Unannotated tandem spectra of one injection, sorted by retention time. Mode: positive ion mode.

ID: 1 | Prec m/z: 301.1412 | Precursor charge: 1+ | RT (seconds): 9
301.1407; 100
102.0914; 12
257.0193; 5
65.9231; 5
//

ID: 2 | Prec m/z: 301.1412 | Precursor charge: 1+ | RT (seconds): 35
301.1408; 100
102.0914; 9
123.1169; 4
94.1034; 4
132.9173; 4
//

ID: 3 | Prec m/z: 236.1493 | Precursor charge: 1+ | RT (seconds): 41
236.1489; 100
58.0657; 6
87.0438; 5
75.0444; 4
60.0813; 4
//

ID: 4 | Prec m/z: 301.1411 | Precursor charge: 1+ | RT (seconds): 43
301.1409; 100
102.0916; 14
106.6398; 5
173.6839; 4
57.4009; 4
55.6170; 4
58.3190; 4
//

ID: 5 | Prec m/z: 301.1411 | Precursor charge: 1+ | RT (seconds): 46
301.1405; 100
102.0915; 10
159.1248; 5
123.1591; 5
63.9966; 5
63.0773; 4
//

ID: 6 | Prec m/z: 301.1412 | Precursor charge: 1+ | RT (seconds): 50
301.1408; 100
102.0915; 16
167.8579; 5
124.0953; 4
137.0350; 4
//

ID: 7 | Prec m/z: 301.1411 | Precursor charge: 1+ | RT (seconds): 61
301.1413; 100
102.0913; 12
80.9324; 5
247.7912; 5
89.0945; 5
86.0417; 4
//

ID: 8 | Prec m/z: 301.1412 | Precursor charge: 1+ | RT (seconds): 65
301.1411; 100
102.0917; 12
292.1300; 5
199.2021; 5
162.8061; 5
93.0790; 4
52.9049; 4
54.0557; 4
58.0389; 4
//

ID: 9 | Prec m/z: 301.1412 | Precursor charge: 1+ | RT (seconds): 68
301.1409; 100
102.0917; 9
123.1170; 5
191.5472; 5
138.6792; 4
213.3698; 4
61.2658; 4
59.4901; 3
//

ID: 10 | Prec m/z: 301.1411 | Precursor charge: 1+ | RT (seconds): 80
301.1408; 100
102.0916; 12
137.6181; 6
94.9533; 6
63.8045; 5
90.3573; 5
152.2940; 5
66.3707; 5
72.2395; 4
56.4676; 4
//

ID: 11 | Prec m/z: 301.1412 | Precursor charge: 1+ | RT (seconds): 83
301.1408; 100
102.0915; 7
276.9071; 6
200.9955; 5
172.0007; 5
//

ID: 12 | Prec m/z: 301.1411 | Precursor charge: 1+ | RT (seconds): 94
301.1405; 100
102.0913; 13
231.9142; 5
156.2033; 5
86.0774; 5
74.0390; 4
57.9708; 4
//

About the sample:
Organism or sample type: Mitragyna speciosa
Mass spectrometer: Q Exactive Plus
Run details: method: positive mode, Q Exactive Plus; material: leaf; strain: red vein
Project: Mitragyna speciosa alkaloid fraction from MeOH crude extract
Accession: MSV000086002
